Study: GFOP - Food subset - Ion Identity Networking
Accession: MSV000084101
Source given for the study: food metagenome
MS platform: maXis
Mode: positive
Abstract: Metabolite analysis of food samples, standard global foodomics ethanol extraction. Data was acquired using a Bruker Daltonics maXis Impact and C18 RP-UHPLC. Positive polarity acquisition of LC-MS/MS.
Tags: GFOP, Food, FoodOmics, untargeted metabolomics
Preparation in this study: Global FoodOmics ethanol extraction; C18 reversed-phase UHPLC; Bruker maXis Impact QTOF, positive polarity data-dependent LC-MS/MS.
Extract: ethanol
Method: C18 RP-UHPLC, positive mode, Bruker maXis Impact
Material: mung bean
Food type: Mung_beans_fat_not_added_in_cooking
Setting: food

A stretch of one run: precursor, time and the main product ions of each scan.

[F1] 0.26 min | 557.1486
```
216.0649(33)
365.1049(43)
557.1487(1000)
```

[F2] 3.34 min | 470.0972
```
85.0289(58)
121.0278(72)
123.0450(263)
127.0382(49)
149.0228(345)
150.0267(76)
153.0183(821)
154.0207(79)
167.0348(71)
179.0328(95)
195.0278(323)
196.0294(54)
231.0651(501)
232.0676(179)
241.0519(99)
259.0616(1000)
260.0641(220)
287.0544(312)
288.0583(127)
305.0659(516)
306.0663(213)
311.0696(99)
337.0575(108)
353.0619(72)
363.0374(59)
387.0400(89)
405.0541(62)
455.1008(69)
```

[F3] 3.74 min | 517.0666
```
337.0023(46)
345.0298(89)
363.0391(104)
369.0302(98)
373.0237(147)
375.0413(147)
376.0475(44)
387.0412(248)
388.0446(65)
391.0384(262)
392.0379(41)
397.0558(67)
405.0494(302)
406.0551(59)
409.0500(49)
415.0572(52)
417.0483(59)
435.0622(70)
439.0621(49)
471.0612(181)
477.0732(82)
489.0078(44)
489.0695(1000)
490.0727(225)
491.0709(60)
495.0879(73)
507.0808(82)
```

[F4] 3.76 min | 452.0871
```
283.0618(368)
284.0677(126)
297.0741(80)
313.0717(1000)
314.0739(163)
325.0732(90)
337.0705(198)
343.0823(93)
369.0280(141)
373.0606(63)
375.0397(70)
377.0580(77)
379.0811(115)
387.0392(464)
388.0404(91)
391.0308(96)
397.0899(179)
399.0379(213)
400.0418(82)
405.0514(456)
406.0536(86)
411.0357(73)
415.1035(107)
417.0498(218)
418.0564(79)
429.0574(67)
433.1129(97)
437.0850(211)
```

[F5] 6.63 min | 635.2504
```
455.1894(155)
455.6929(42)
473.1994(1000)
474.2025(222)
635.2480(97)
```

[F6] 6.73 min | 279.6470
```
86.0941(115)
104.1050(68)
112.9912(76)
124.9989(527)
136.9330(116)
139.0309(66)
149.0113(97)
154.9428(174)
162.9471(81)
166.0607(79)
172.9548(94)
180.9544(59)
181.0245(110)
184.0737(1000)
185.0776(73)
190.9606(134)
198.9688(178)
216.9778(217)
240.0993(165)
```

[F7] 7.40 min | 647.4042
```
124.1133(97)
152.1062(74)
226.1448(305)
244.1535(545)
245.1616(55)
263.2363(41)
306.2752(46)
337.1042(40)
337.2731(79)
506.3838(1000)
507.3883(316)
508.3882(43)
```

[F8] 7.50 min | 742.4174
```
124.1116(41)
125.0971(66)
184.0718(153)
226.1413(241)
244.1561(527)
245.1569(72)
313.2731(190)
314.2740(48)
475.2101(71)
482.3827(1000)
483.3856(312)
484.3884(60)
603.5403(41)
```

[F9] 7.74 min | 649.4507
```
184.0719(117)
649.4534(1000)
```

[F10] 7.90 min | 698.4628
```
184.0727(1000)
185.0756(111)
339.2878(109)
424.2248(48)
550.3491(65)
601.5176(300)
602.5200(97)
603.5292(199)
604.5336(128)
664.4586(119)
```

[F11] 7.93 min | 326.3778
```
186.2195(141)
326.3794(1000)
```

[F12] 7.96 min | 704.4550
```
184.0739(1000)
185.0775(89)
265.2517(42)
339.2881(62)
603.5334(236)
604.5398(95)
605.5504(57)
704.4476(166)
```

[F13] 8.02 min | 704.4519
```
109.1008(53)
155.0111(62)
184.0737(1000)
185.0783(64)
265.2510(124)
603.5325(354)
604.5426(193)
701.4647(54)
704.4443(97)
```

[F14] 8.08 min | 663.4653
```
184.0737(369)
185.0798(30)
523.3991(53)
622.0305(48)
663.4646(1000)
```

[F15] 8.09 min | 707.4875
```
184.0730(117)
291.2373(44)
707.4929(1000)
```

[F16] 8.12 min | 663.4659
```
89.0600(28)
184.0753(53)
291.2229(31)
519.4056(42)
622.0282(95)
663.4681(1000)
```

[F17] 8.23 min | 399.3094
```
111.1174(44)
119.0175(83)
175.0167(143)
231.0815(105)
324.3271(132)
399.3073(1000)
```

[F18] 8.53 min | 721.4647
```
149.1318(44)
155.0108(95)
239.2381(86)
257.1907(75)
269.1739(63)
275.1999(265)
276.2025(57)
313.2737(151)
349.2362(92)
393.2396(56)
507.4045(1000)
508.4095(376)
509.4078(78)
547.4348(117)
548.4423(44)
587.4679(504)
588.4713(203)
589.4731(47)
605.4800(195)
606.4787(69)
```

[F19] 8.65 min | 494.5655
```
242.2843(25)
494.5671(1000)
```

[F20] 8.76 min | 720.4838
```
184.0741(1000)
275.1996(79)
313.2734(60)
507.4016(203)
508.4073(72)
547.4392(42)
577.5220(124)
578.5211(67)
587.4695(74)
603.5314(68)
623.5023(42)
625.5185(59)
720.4828(105)
```

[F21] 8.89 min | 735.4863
```
149.1333(58)
155.0074(68)
184.0733(1000)
185.0772(73)
186.0802(57)
269.1799(47)
275.1990(114)
327.2922(109)
349.2337(82)
521.4188(659)
522.4259(209)
561.4506(106)
595.4697(108)
601.4109(62)
601.4833(442)
602.4868(130)
605.5542(48)
606.5518(72)
619.4911(178)
620.4958(73)
733.5101(51)
735.4865(62)
```

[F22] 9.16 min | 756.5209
```
184.0733(1000)
597.4891(160)
598.4903(81)
```

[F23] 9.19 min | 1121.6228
```
163.0624(12)
335.2583(28)
336.2634(14)
430.1897(22)
430.6877(8)
569.3092(9)
569.7998(7)
603.5394(10)
614.4833(14)
843.3932(25)
844.3970(14)
1121.6234(1000)
```

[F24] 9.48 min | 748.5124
```
109.0999(50)
135.1151(52)
149.1304(61)
184.0715(131)
239.2386(85)
261.2245(56)
265.2508(48)
304.2628(59)
313.2741(112)
317.2484(47)
392.1824(85)
507.4079(206)
508.4101(69)
535.4385(64)
573.4890(1000)
574.4906(364)
575.4979(128)
589.4798(145)
590.4856(52)
603.5380(84)
604.5361(83)
605.4781(119)
605.5511(670)
606.5544(263)
607.5624(70)
608.5708(51)
630.4211(55)
631.4158(49)
```

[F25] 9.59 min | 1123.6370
```
145.0493(6)
163.0596(8)
164.0658(6)
335.2621(11)
337.2737(22)
338.2732(7)
570.3096(11)
570.8045(8)
597.4854(6)
599.4866(8)
616.4987(12)
617.4854(7)
843.3769(7)
843.4225(10)
844.3949(6)
845.4246(7)
846.4207(6)
1121.6176(6)
1123.6395(1000)
```

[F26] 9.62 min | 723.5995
```
184.0719(21)
601.5209(12)
603.5363(15)
604.5397(9)
623.5095(10)
625.5190(9)
723.6020(1000)
```

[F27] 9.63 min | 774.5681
```
184.0736(1000)
261.2216(101)
335.2585(517)
336.2622(92)
337.2717(66)
595.4677(43)
613.4817(80)
756.5554(131)
757.5482(62)
```

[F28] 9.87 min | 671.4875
```
155.0114(31)
335.2191(55)
336.2240(22)
391.2566(32)
573.4856(25)
575.5034(128)
577.5226(76)
578.5388(20)
668.4022(33)
669.4288(180)
669.9330(166)
671.4852(1000)
```

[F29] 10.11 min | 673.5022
```
184.0747(39)
337.2378(40)
393.2620(33)
561.3782(27)
575.5006(41)
576.5069(25)
577.5214(61)
578.5187(19)
673.5027(1000)
```

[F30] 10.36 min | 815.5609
```
184.0734(606)
185.0763(38)
533.2745(40)
535.2861(34)
631.5638(26)
633.5851(59)
637.4919(27)
812.6078(41)
813.5152(346)
813.6245(32)
815.5612(1000)
```

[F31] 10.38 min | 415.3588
```
135.0784(59)
151.0743(1000)
152.0797(63)
177.0916(331)
191.1062(228)
205.1204(101)
```

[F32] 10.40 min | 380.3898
```
156.1371(199)
380.3882(1000)
```

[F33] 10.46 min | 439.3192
```
172.9951(73)
173.0214(1000)
174.0261(124)
439.3208(128)
```

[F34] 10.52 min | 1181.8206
```
146.9822(87)
184.0733(1000)
185.0790(51)
619.4728(111)
620.4740(49)
743.4610(194)
744.4634(87)
780.5547(541)
781.5582(242)
782.5597(70)
802.5374(710)
803.5394(332)
804.5428(88)
```

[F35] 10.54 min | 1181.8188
```
146.9819(75)
184.0736(1000)
185.0772(61)
619.4687(129)
620.4766(52)
743.4617(190)
744.4643(78)
780.5545(441)
781.5580(220)
782.5587(55)
802.5357(629)
803.5411(285)
804.5430(75)
```

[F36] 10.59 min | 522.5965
```
184.0756(24)
270.3207(29)
382.3253(17)
520.5767(49)
522.5967(1000)
```

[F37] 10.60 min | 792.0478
```
146.9811(90)
184.0735(1000)
185.0765(79)
619.4716(109)
743.4583(65)
780.5533(59)
781.5558(44)
```

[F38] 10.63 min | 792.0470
```
146.9806(69)
184.0736(1000)
185.0770(89)
619.4727(110)
743.4628(79)
780.5536(63)
788.6028(55)
789.6276(55)
```

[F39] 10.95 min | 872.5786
```
87.0453(44)
99.0817(17)
184.0750(47)
417.2439(25)
475.2861(27)
533.3329(54)
534.3250(13)
575.5034(17)
591.3694(29)
592.3729(14)
599.4633(13)
707.4584(31)
765.5012(42)
766.4977(16)
802.5333(13)
849.5742(20)
870.6017(25)
872.5753(1000)
```

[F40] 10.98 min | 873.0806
```
81.0308(22)
157.1226(32)
184.0764(60)
200.1231(19)
417.2505(24)
475.2868(31)
500.3255(22)
533.3353(22)
575.5071(19)
591.3718(39)
649.4053(27)
707.4571(30)
765.4855(23)
802.5398(20)
823.5372(34)
850.5776(18)
870.5927(20)
873.0783(1000)
```

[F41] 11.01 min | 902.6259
```
117.0922(18)
184.0730(35)
305.9800(93)
447.3094(19)
505.3341(29)
563.3734(19)
593.2825(26)
599.5051(41)
601.5115(29)
679.4591(28)
737.4957(25)
795.5295(19)
898.7437(34)
902.6226(1000)
```

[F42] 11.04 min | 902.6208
```
117.0922(38)
157.1013(30)
184.0720(28)
186.1250(27)
233.1724(25)
305.9836(135)
306.9768(34)
447.2932(33)
505.3466(29)
593.2755(42)
599.4942(33)
601.5106(31)
608.2723(27)
621.4236(27)
627.2761(24)
679.4546(37)
736.4751(25)
737.4951(23)
795.5444(22)
853.5748(24)
898.7596(38)
899.7747(38)
900.7631(28)
902.6222(1000)
```

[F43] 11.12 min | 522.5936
```
270.2796(40)
270.3163(39)
520.5828(60)
522.5960(1000)
```

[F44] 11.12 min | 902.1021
```
164.0061(14)
184.0737(14)
200.1232(25)
229.1418(14)
305.9810(72)
306.9828(14)
399.2348(13)
417.2463(34)
475.2927(32)
476.2933(17)
533.3215(39)
591.3668(27)
593.2562(14)
601.5210(12)
603.5384(25)
604.5451(15)
607.2514(22)
649.4179(32)
707.4556(35)
708.4575(14)
736.4711(14)
765.4990(18)
879.0801(19)
898.7593(29)
899.1085(20)
899.6161(28)
900.1278(26)
902.0989(1000)
```

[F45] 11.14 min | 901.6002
```
87.0424(17)
117.0913(12)
157.1215(21)
159.1424(12)
184.0736(19)
200.1221(17)
203.1268(17)
206.1414(13)
229.1438(26)
305.9810(81)
306.9884(13)
417.2510(15)
475.2854(22)
533.3265(20)
591.3686(36)
601.5193(18)
649.4017(25)
707.4560(18)
708.4641(14)
736.4877(12)
765.4960(30)
823.5493(20)
881.5787(14)
897.7526(20)
898.7523(25)
899.1086(22)
899.6290(17)
901.5981(1000)
```

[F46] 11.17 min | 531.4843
```
530.5438(28)
531.3797(57)
531.4869(1000)
```

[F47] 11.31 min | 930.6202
```
164.0102(19)
229.1415(16)
417.2489(27)
475.2880(15)
533.3288(19)
591.3628(21)
621.4790(15)
649.4265(19)
707.4752(21)
708.4776(15)
719.4716(14)
762.5070(44)
763.5005(29)
766.4987(13)
823.5341(19)
881.5931(12)
928.1328(20)
928.6386(17)
930.6204(1000)
```

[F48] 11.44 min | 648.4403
```
117.0920(24)
447.2953(24)
648.4399(1000)
```

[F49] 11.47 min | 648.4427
```
417.2492(17)
438.2975(17)
447.2996(37)
496.3352(21)
505.3335(24)
563.3746(16)
632.0908(16)
648.4402(1000)
```

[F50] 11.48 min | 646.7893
```
409.2661(393)
438.2870(668)
447.2968(1000)
621.4246(729)
632.0876(428)
```

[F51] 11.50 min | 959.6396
```
87.0441(36)
99.0806(27)
117.0900(36)
175.1324(25)
200.1230(17)
203.1194(17)
417.2498(21)
533.3230(34)
591.3807(41)
649.4142(28)
707.4637(30)
708.4508(17)
765.5004(29)
824.5494(27)
957.1657(18)
957.6334(23)
959.6368(1000)
```
